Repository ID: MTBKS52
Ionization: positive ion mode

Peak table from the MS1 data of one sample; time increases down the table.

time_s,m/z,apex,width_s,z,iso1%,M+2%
64,738.142,3.8e1,5,-,-,-
64,279.047,3.3e1,3,-,-,-
68,291.019,2.3e1,3,-,-,-
70,148.060,7.3e1,10,-,-,-
70,543.130,3.8e1,9,-,-,-
71,138.057,2.5e1,5,-,-,-
72,139.038,2.9e1,6,-,-,-
74,325.041,5.2e1,2,-,-,-
74,363.002,4.7e1,6,-,-,-
74,147.076,3.6e1,5,-,-,-
74,215.016,3.4e1,5,-,-,-
74,261.049,2.9e1,7,-,-,-
75,589.069,2.5e1,13,1,40,-
77,242.993,2.2e1,4,-,-,-
78,514.122,3.5e1,4,-,-,-
78,230.992,3.4e1,5,-,-,-
78,277.102,6.1e1,3,-,-,-
79,460.200,3.9e1,4,-,-,-
79,101.022,2.1e1,9,-,-,-
79,152.057,5.8e1,5,-,-,-
79,101.026,2.1e1,5,-,-,-
80,261.055,7.1e1,6,-,-,-
80,112.052,3.7e1,2,-,-,-
80,161.092,8.0e1,3,-,-,-
80,136.061,7.2e1,3,-,-,-
80,386.019,4.9e1,3,-,-,-
80,189.039,3.0e1,4,-,-,-
80,115.040,2.4e1,13,-,-,-
80,130.088,2.4e1,2,-,-,-
80,133.051,2.1e1,2,-,-,-
81,308.085,2.7e1,5,-,-,-
81,124.041,3.3e1,4,-,-,-
82,393.985,2.2e1,9,-,-,-
85,123.044,6.4e1,6,-,-,-
85,123.047,7.5e1,6,-,-,-
86,133.032,9.3e1,7,-,-,-
86,104.053,4.2e1,7,-,-,-
86,419.957,2.5e1,6,-,-,-
89,189.037,2.4e1,7,-,-,-
89,449.971,7.2e1,4,-,-,-
89,143.035,6.1e1,3,-,-,-
89,261.057,5.8e1,8,-,-,-
89,440.000,3.4e1,2,-,-,-
90,113.024,7.9e1,4,-,-,-
90,450.983,7.6e1,3,-,-,-
90,125.023,6.6e1,3,-,-,-
90,462.979,6.2e1,4,1,36,30
90,141.019,5.8e1,3,-,-,-
90,405.984,5.5e1,4,-,-,-
90,222.062,4.5e1,5,-,-,-
90,461.981,3.0e1,3,-,-,-
90,123.007,2.5e1,4,-,-,-
90,148.060,4.5e1,8,-,-,-
90,228.039,4.4e1,5,-,-,-
90,588.054,2.1e1,4,-,-,-
91,247.130,4.5e1,3,-,-,-
91,442.972,2.8e1,5,-,-,-
91,485.019,2.2e1,4,-,-,-
91,111.008,8.6e1,4,-,-,-
91,157.013,8.4e1,6,-,-,-
91,230.989,8.0e1,3,-,-,-
91,147.029,5.6e1,4,-,-,-
91,409.018,5.2e1,4,-,-,-
91,189.123,4.3e1,2,-,-,-
91,175.028,3.9e1,6,-,-,-
91,263.957,2.3e1,8,-,-,-
92,440.979,6.5e1,5,-,-,-
92,337.593,6.3e1,4,-,-,-
92,439.986,5.6e1,3,-,-,-
92,248.034,3.4e1,4,-,-,-
92,287.979,2.7e1,5,-,-,-
92,673.175,6.1e1,5,1,33,-
92,589.069,2.8e1,8,-,-,-
92,335.943,2.3e1,7,-,-,-
94,130.049,4.9e1,16,-,-,-
94,365.108,2.9e1,3,-,-,-
94,113.963,2.4e1,4,-,-,-
96,166.066,4.2e1,4,-,-,-
98,166.063,3.5e1,8,-,-,-
98,256.127,2.6e1,7,-,-,-
99,228.967,3.1e1,5,-,-,-
99,104.107,2.9e1,12,-,-,-
99,322.082,2.4e1,4,-,-,-
100,158.958,2.9e1,5,-,-,-
100,139.007,2.4e1,4,-,-,-
101,130.969,2.7e1,13,-,-,-
103,128.951,2.6e1,4,-,-,-
104,524.193,2.4e1,9,-,-,-
104,365.103,2.4e1,3,-,-,-
105,128.954,2.6e1,13,-,-,-
106,141.960,4.4e1,17,-,-,-
108,121.064,3.5e1,9,-,-,-
109,645.165,6.7e1,2,-,-,-
109,158.963,3.3e1,3,1,12,-
109,128.951,2.5e1,6,-,-,-
109,514.121,8.9e1,5,-,-,-
109,130.049,7.9e1,3,-,-,-
109,385.080,6.2e1,3,-,-,-
109,696.076,5.0e1,3,-,-,-
109,538.120,4.1e1,4,-,-,-
109,290.567,2.1e1,4,-,-,-
110,688.106,2.3e1,2,-,-,-
110,333.139,5.7e1,5,-,-,-
111,229.154,8.8e1,8,-,-,-
111,113.033,8.1e1,3,-,-,-
112,113.964,4.1e1,15,-,-,-
113,119.049,5.3e1,5,-,-,-
113,275.011,3.9e1,5,-,-,-
113,205.033,3.2e1,7,-,-,-
113,148.054,2.1e1,4,-,-,-
113,308.081,9.3e1,3,2,20,-
113,355.073,8.1e1,4,-,-,-
113,289.971,6.8e1,6,-,-,-
113,666.068,4.4e1,4,1,60,-
113,189.957,3.7e1,6,-,-,-
113,290.979,3.0e1,2,-,-,-
113,535.189,2.1e1,4,-,-,-
113,409.001,2.1e1,3,-,-,-
114,269.159,8.4e1,4,-,-,-
114,298.567,3.9e1,4,-,-,-
114,538.126,3.6e1,3,-,-,-
114,275.564,3.0e1,5,-,-,-
114,241.154,7.6e1,12,1,15,-
114,213.978,2.4e1,7,-,-,-
115,259.041,7.4e1,5,-,-,-
115,152.056,5.7e1,4,-,-,-
115,189.125,3.5e1,4,-,-,-
115,247.129,3.1e1,3,-,-,-
116,233.148,4.3e1,4,-,-,-
117,169.013,5.2e1,4,-,-,-
118,349.068,7.1e1,4,-,-,-
118,462.247,3.6e1,3,-,-,-
119,260.159,6.3e1,8,-,-,-
119,121.064,2.3e1,5,-,-,-
119,588.098,2.1e1,3,-,-,-
120,229.155,5.7e1,5,-,-,-
120,219.133,3.8e1,5,-,-,-
122,780.313,7.6e1,3,-,-,-
122,233.150,6.0e1,3,-,-,-
122,116.071,4.6e1,5,-,-,-
122,385.253,3.7e1,4,-,-,-
122,474.215,2.5e1,4,-,-,-
123,288.201,4.2e1,6,-,-,-
123,258.147,3.6e1,4,-,-,-
123,133.105,8.5e1,4,-,-,-
123,261.056,2.2e1,5,-,-,-
124,186.078,2.2e1,4,-,-,-
124,435.199,2.6e1,3,-,-,-
125,141.962,3.5e1,9,-,-,-
125,239.104,2.8e1,3,-,-,-
126,113.963,4.2e1,8,-,-,-
126,143.119,2.1e1,2,-,-,-
126,261.144,5.6e1,3,-,-,-
127,288.206,2.4e1,6,-,-,-
128,334.160,9.3e1,4,-,-,-
128,171.030,2.2e1,4,-,-,-
130,422.115,2.3e1,4,-,-,-
131,478.111,5.5e1,4,-,-,-
131,141.960,4.1e1,48,-,-,-
132,203.081,3.2e1,3,-,-,-
133,113.965,4.4e1,15,-,-,-
133,128.953,4.5e1,12,-,-,-
133,150.055,3.0e1,3,-,-,-
135,269.109,4.3e1,3,-,-,-
136,275.107,4.3e1,4,-,-,-
136,203.140,8.5e1,5,-,-,-
136,160.075,6.6e1,4,-,-,-
137,335.134,8.5e1,5,1,17,-
138,166.082,2.4e1,4,-,-,-
138,538.120,4.1e1,4,-,-,-
139,303.148,2.6e1,4,-,-,-
139,356.026,2.1e1,4,-,-,-
140,388.221,4.2e1,4,-,-,-
140,158.962,6.9e1,36,-,-,-
141,283.129,7.1e1,3,-,-,-
142,374.112,5.0e1,3,-,-,-
142,215.139,3.6e1,8,-,-,-
142,297.105,3.2e1,2,-,-,-
143,314.183,3.0e1,3,-,-,-
143,128.951,4.3e1,17,-,-,-
144,217.155,8.2e1,4,-,-,-
145,179.049,4.5e1,8,-,-,-
146,321.095,5.0e1,4,-,-,-
146,328.193,4.3e1,2,-,-,-
146,130.965,3.8e1,4,-,-,-
148,169.051,3.9e1,4,-,-,-
149,443.156,3.0e1,3,-,-,-
150,452.170,3.7e1,5,-,-,-
150,338.108,3.4e1,4,-,-,-
150,116.071,3.2e1,4,-,-,-
151,286.177,4.7e1,4,-,-,-
151,116.068,2.7e1,5,-,-,-
151,189.957,3.4e1,4,-,-,-
151,171.026,3.3e1,3,-,-,-
151,180.089,2.5e1,3,-,-,-
153,103.054,4.6e1,4,-,-,-
153,322.210,6.4e1,4,-,-,-
153,107.049,3.3e1,4,-,-,-
154,331.201,2.3e1,2,-,-,-
154,338.098,4.8e1,5,-,-,-
154,389.200,2.1e1,4,-,-,-
155,434.159,6.6e1,7,-,-,-
155,137.060,5.9e1,3,-,-,-
156,311.124,6.0e1,3,-,-,-
156,344.084,4.6e1,3,-,-,-
156,130.967,3.9e1,34,-,-,-
157,745.374,5.4e1,6,1,30,-
157,368.093,8.1e1,4,-,-,-
158,128.953,3.6e1,5,-,-,-
158,317.180,5.2e1,3,-,-,-
159,369.996,9.0e1,4,-,-,-
159,155.035,5.9e1,4,-,-,-
159,261.041,4.4e1,3,-,-,-
159,137.023,3.9e1,4,-,-,-
160,203.138,8.9e1,3,-,-,-
160,227.103,2.9e1,4,-,-,-
160,195.124,2.2e1,4,-,-,-
160,217.106,5.8e1,3,-,-,-
160,282.147,2.8e1,2,-,-,-
160,171.062,2.3e1,3,-,-,-
161,355.096,4.6e1,4,-,-,-
161,130.969,3.6e1,5,-,-,-
162,422.154,5.2e1,4,-,-,-
163,286.169,2.2e1,4,-,-,-
164,173.129,4.4e1,4,-,-,-
164,290.171,2.6e1,4,-,-,-
165,279.134,6.5e1,3,-,-,-
165,281.153,6.1e1,3,-,-,-
165,331.203,2.2e1,6,-,-,-
166,141.963,3.1e1,4,-,-,-
167,158.081,2.3e1,3,-,-,-
167,159.030,5.0e1,3,-,-,-
167,242.148,4.2e1,3,-,-,-
167,143.119,2.1e1,3,-,-,-
168,130.966,4.1e1,10,-,-,-
168,516.224,3.1e1,7,-,-,-
169,186.955,2.2e1,7,-,-,-
172,132.103,4.6e1,5,-,-,-
173,816.407,3.0e1,3,-,-,-
173,111.019,2.9e1,6,-,-,-
174,231.170,7.8e1,3,-,-,-
174,113.964,5.2e1,47,-,-,-
175,363.162,8.5e1,3,-,-,-
175,360.210,5.0e1,3,-,-,-
175,344.186,2.4e1,3,-,-,-
176,335.108,4.4e1,3,-,-,-
176,243.134,8.7e1,3,-,-,-
176,342.212,5.2e1,4,-,-,-
176,229.155,3.9e1,7,-,-,-
176,135.099,3.3e1,3,-,-,-
177,350.063,3.2e1,3,-,-,-
177,302.208,2.7e1,2,-,-,-
178,332.217,4.1e1,3,1,15,-
178,229.158,3.8e1,6,-,-,-
179,141.959,3.0e1,10,-,-,-
181,757.170,4.8e1,7,-,-,-
181,146.061,2.1e1,4,-,-,-
182,158.962,7.5e1,65,-,-,-
183,700.159,5.1e1,4,-,-,-
183,302.203,4.3e1,3,-,-,-
186,253.119,8.8e1,3,-,-,-
186,295.163,2.8e1,3,-,-,-
186,116.068,2.2e1,3,-,-,-
188,157.085,2.9e1,3,-,-,-
189,700.156,5.0e1,5,-,-,-
189,277.123,2.2e1,3,-,-,-
189,128.952,4.2e1,41,-,-,-
189,111.021,2.3e1,12,-,-,-
190,441.102,2.4e1,3,-,-,-
190,886.220,2.1e1,6,1,81,-
192,146.060,5.4e1,3,-,-,-
192,263.142,5.2e1,4,-,-,-
192,159.086,2.6e1,3,-,-,-
192,209.092,2.2e1,3,-,-,-
193,249.079,4.7e1,4,-,-,-
193,353.088,7.1e1,4,-,-,-
193,420.139,3.9e1,4,-,-,-
193,140.045,2.6e1,3,-,-,-
193,165.061,2.5e1,4,-,-,-
194,787.183,9.2e1,3,-,-,-
195,599.158,5.6e1,4,-,-,-
196,562.250,9.0e1,3,-,-,-
196,563.240,2.4e1,3,-,-,-
197,342.208,2.5e1,4,-,-,-
197,360.219,3.2e1,3,-,-,-
198,494.163,5.9e1,2,-,-,-
198,420.144,4.7e1,3,-,-,-
199,295.115,2.9e1,4,-,-,-
199,513.050,2.6e1,2,-,-,-
199,171.068,3.7e1,2,-,-,-
200,625.138,2.6e1,2,-,-,-
201,781.426,4.5e1,2,-,-,-
201,604.178,3.7e1,3,1,38,-
201,728.205,3.0e1,2,-,-,-
201,573.257,7.8e1,4,-,-,-
202,731.169,4.7e1,3,-,-,-
202,917.213,2.1e1,3,-,-,-
202,279.140,2.1e1,3,-,-,-
202,145.087,2.9e1,3,-,-,-
203,916.222,4.7e1,4,-,-,-
203,469.133,2.9e1,2,-,-,-
203,186.957,2.5e1,8,-,-,-
204,599.153,7.0e1,4,1,37,-
204,141.960,3.1e1,7,-,-,-
204,341.132,2.7e1,4,-,-,-
204,295.166,2.5e1,2,-,-,-
205,568.111,2.9e1,4,1,41,-
205,111.019,2.3e1,4,-,-,-
206,339.103,2.5e1,5,-,-,-
208,130.967,4.8e1,38,-,-,-
208,693.077,7.4e1,5,-,-,-
208,197.081,2.4e1,4,-,-,-
209,581.146,2.7e1,4,-,-,-
210,141.957,2.4e1,6,-,-,-
211,259.107,3.5e1,5,-,-,-
212,130.968,4.4e1,23,-,-,-
212,691.109,2.2e1,2,-,-,-
213,127.077,4.1e1,3,-,-,-
214,117.093,4.5e1,2,-,-,-
214,279.132,8.0e1,3,-,-,-
214,262.110,3.4e1,3,-,-,-
215,293.116,5.7e1,3,-,-,-
215,437.170,2.9e1,4,-,-,-
216,635.069,5.1e1,4,-,-,-
216,680.072,4.4e1,3,-,-,-
216,1185.272,3.8e1,4,-,-,-
216,629.135,2.1e1,4,1,52,-
217,607.599,7.6e1,4,2,108,-
217,1184.285,5.8e1,4,-,-,-
217,1795.352,5.2e1,2,-,-,-
217,608.599,4.8e1,4,2,70,-
217,461.104,3.1e1,4,-,-,-
217,565.142,2.4e1,4,-,-,-
217,634.057,5.3e1,4,-,-,-
217,597.141,4.8e1,4,-,-,-
217,619.114,3.7e1,3,-,-,-
217,694.088,2.8e1,5,-,-,-
218,695.074,2.2e1,4,-,-,-
218,338.546,2.1e1,4,2,33,-
218,427.167,2.4e1,3,-,-,-
218,130.160,2.2e1,5,-,-,-
219,391.095,5.3e1,5,-,-,-
219,369.116,2.2e1,2,-,-,-
219,727.201,8.2e1,4,-,-,-
219,178.061,2.6e1,4,-,-,-
220,450.114,5.0e1,3,-,-,-
220,444.214,5.7e1,4,-,-,-
220,845.196,3.0e1,3,-,-,-
221,293.113,8.6e1,3,-,-,-
221,191.146,5.2e1,3,-,-,-
221,452.171,5.2e1,4,-,-,-
222,263.140,4.8e1,3,-,-,-
222,141.959,2.9e1,14,-,-,-
222,147.044,3.2e1,3,-,-,-
223,583.165,3.6e1,3,-,-,-
224,437.201,8.4e1,4,-,-,-
224,420.248,3.1e1,3,-,-,-
226,667.843,5.2e1,4,2,76,-
226,452.161,9.3e1,3,-,-,-
227,635.161,2.8e1,3,-,-,-
227,433.108,3.2e1,4,-,-,-
228,597.148,8.1e1,6,-,-,-
228,680.061,5.7e1,5,-,-,-
228,607.593,5.4e1,6,2,119,-
228,635.071,4.1e1,4,-,-,-
228,1794.369,3.8e1,6,-,-,-
229,681.073,5.7e1,4,-,-,-
229,318.202,3.4e1,3,-,-,-
229,581.708,3.0e1,4,-,-,-
229,338.547,2.7e1,6,2,57,-
229,675.073,2.5e1,3,-,-,-
229,177.056,3.0e1,4,-,-,-
230,473.251,3.4e1,2,-,-,-
230,141.961,2.9e1,6,-,-,-
231,1214.195,9.2e1,5,-,-,-
231,634.058,8.1e1,5,-,-,-
231,604.128,7.0e1,5,1,29,-
231,431.268,3.9e1,4,-,-,-
232,614.147,5.0e1,7,-,-,-
232,461.105,3.7e1,3,-,-,-
232,1199.228,7.1e1,4,-,-,-
232,582.536,6.0e1,5,-,-,-
232,600.105,4.6e1,3,2,71,-
232,601.113,2.7e1,3,-,-,-
233,1147.294,7.7e1,2,-,-,-
233,1151.278,8.1e1,2,-,-,-
233,592.606,2.9e1,2,-,-,-
234,1230.231,2.5e1,3,-,-,-
234,464.176,2.3e1,2,-,-,-
235,1175.301,6.4e1,2,-,-,-
235,458.217,5.9e1,3,-,-,-
235,1786.461,5.9e1,2,-,-,-
235,524.158,2.9e1,3,-,-,-
235,434.271,4.0e1,3,-,-,-
236,613.600,6.5e1,3,-,-,-
236,1884.390,4.6e1,2,-,-,-
236,649.114,4.3e1,5,-,-,-
236,411.195,3.7e1,4,-,-,-
236,1278.238,2.5e1,2,-,-,-
236,628.164,2.2e1,3,-,-,-
